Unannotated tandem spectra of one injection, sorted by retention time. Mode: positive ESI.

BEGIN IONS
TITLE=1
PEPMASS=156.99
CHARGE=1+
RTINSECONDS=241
133.9746 139
133.9501 29
126.9553 59
125.0025 999
115.9642 810
113.9637 30
110.0714 29
106.9922 888
102.0916 38
97.0079 302
95.0494 20
92.9485 69
78.9975 175
74.9380 226
72.9376 31
61.0113 22
53.9397 37
END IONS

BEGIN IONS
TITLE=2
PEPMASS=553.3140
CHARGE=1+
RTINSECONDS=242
553.3176 162
468.6892 24
453.2557 28
436.2535 54
435.2500 999
141.0520 322
109.1015 23
63.9497 336
58.0143 22
END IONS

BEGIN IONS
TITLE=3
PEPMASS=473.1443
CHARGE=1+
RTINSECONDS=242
473.1423 71
430.1205 44
429.1177 227
386.0943 69
385.0913 526
360.0798 37
359.0757 288
342.0689 76
341.0652 514
263.0901 31
219.0649 49
194.0531 28
193.0494 516
175.0388 151
150.0266 43
149.0232 999
133.0284 33
131.0490 21
63.9135 58
END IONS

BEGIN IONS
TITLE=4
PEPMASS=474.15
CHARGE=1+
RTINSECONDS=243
474.1467 30
430.1205 84
429.1177 188
387.0985 26
386.0952 184
385.0914 455
360.0796 89
359.0760 248
343.0760 25
342.0685 154
341.0653 466
263.0913 20
219.0640 35
194.0530 81
193.0495 476
176.0423 25
175.0389 121
150.0265 111
149.0233 999
133.0282 33
END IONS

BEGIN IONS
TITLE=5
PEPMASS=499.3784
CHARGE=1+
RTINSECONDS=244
421.3451 441
213.1635 999
203.1794 402
201.1636 578
199.1483 823
189.1638 684
187.1479 437
175.1483 395
171.1165 652
161.1324 404
159.1163 363
157.1008 595
147.1167 402
145.1014 330
135.1169 550
133.1013 564
123.1167 331
121.1013 559
119.0857 647
109.1013 639
107.0858 648
95.0859 761
END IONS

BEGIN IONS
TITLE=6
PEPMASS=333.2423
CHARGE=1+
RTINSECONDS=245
333.2419 999
315.2309 108
297.2212 174
231.1741 98
213.1641 98
203.1430 125
187.1479 149
185.1325 179
173.1328 93
171.0229 95
161.0957 88
157.1012 89
149.0960 119
145.1012 96
133.1009 98
121.1012 102
119.0855 98
113.0965 120
111.0805 400
95.0859 114
93.0702 196
91.0546 114
END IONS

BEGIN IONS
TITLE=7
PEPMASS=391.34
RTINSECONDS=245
377.0818 51
376.0784 355
362.0584 136
361.0551 999
359.0722 21
358.0680 111
344.0480 43
343.0445 356
340.0584 23
334.0630 30
333.0601 249
330.0722 28
315.0496 27
187.1479 41
149.0233 222
95.0859 32
71.0861 36
63.8957 35
57.0705 28
END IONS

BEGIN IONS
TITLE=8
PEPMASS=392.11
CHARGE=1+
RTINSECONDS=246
392.1054 264
377.0821 136
376.0784 293
363.0609 31
362.0585 388
361.0552 999
359.0714 41
358.0678 106
344.0479 129
343.0446 348
340.0568 26
334.0636 90
333.0601 327
330.0729 21
315.0497 29
149.0233 140
END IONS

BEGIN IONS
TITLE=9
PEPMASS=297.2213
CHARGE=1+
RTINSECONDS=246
297.2210 999
279.2104 296
255.2107 135
227.1792 132
199.1480 169
173.1324 182
171.1165 121
161.1321 149
159.1167 262
157.1014 136
147.1168 123
145.1010 146
133.1010 185
131.0858 169
121.1013 141
119.0856 150
109.1016 175
107.0859 160
105.0703 188
95.0859 149
93.0704 144
81.0704 205
END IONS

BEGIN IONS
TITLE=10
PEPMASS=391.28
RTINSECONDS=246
377.0809 43
376.0787 346
362.0583 111
361.0553 999
358.0681 104
344.0486 39
343.0446 353
340.0566 23
334.0641 28
333.0603 253
330.0716 25
315.0501 24
149.0233 79
END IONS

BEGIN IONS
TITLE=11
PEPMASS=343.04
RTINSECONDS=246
343.0447 999
329.0247 94
328.0211 969
327.0134 63
314.0371 45
313.0336 585
312.9981 69
312.0255 55
310.0105 28
300.0250 20
299.0184 39
298.0117 26
285.0390 164
240.2320 344
63.9654 41
END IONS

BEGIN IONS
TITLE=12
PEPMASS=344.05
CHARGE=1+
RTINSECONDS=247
344.0480 341
330.0272 30
329.0243 364
328.0210 999
327.0131 60
314.0367 197
314.0013 32
313.0331 626
312.9976 103
312.0258 71
310.0107 34
300.0236 33
299.0172 40
298.0111 34
286.0424 57
285.0389 197
284.0309 29
241.2352 72
240.2320 345
END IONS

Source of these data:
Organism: Euphorbiaceae
Instrument: Q-Exactive Plus
Preparation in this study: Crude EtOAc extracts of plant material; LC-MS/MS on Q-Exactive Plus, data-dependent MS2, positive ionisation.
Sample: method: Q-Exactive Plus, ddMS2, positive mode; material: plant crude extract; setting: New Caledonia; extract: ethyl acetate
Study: New Caledonian Euphorbiaceae part2
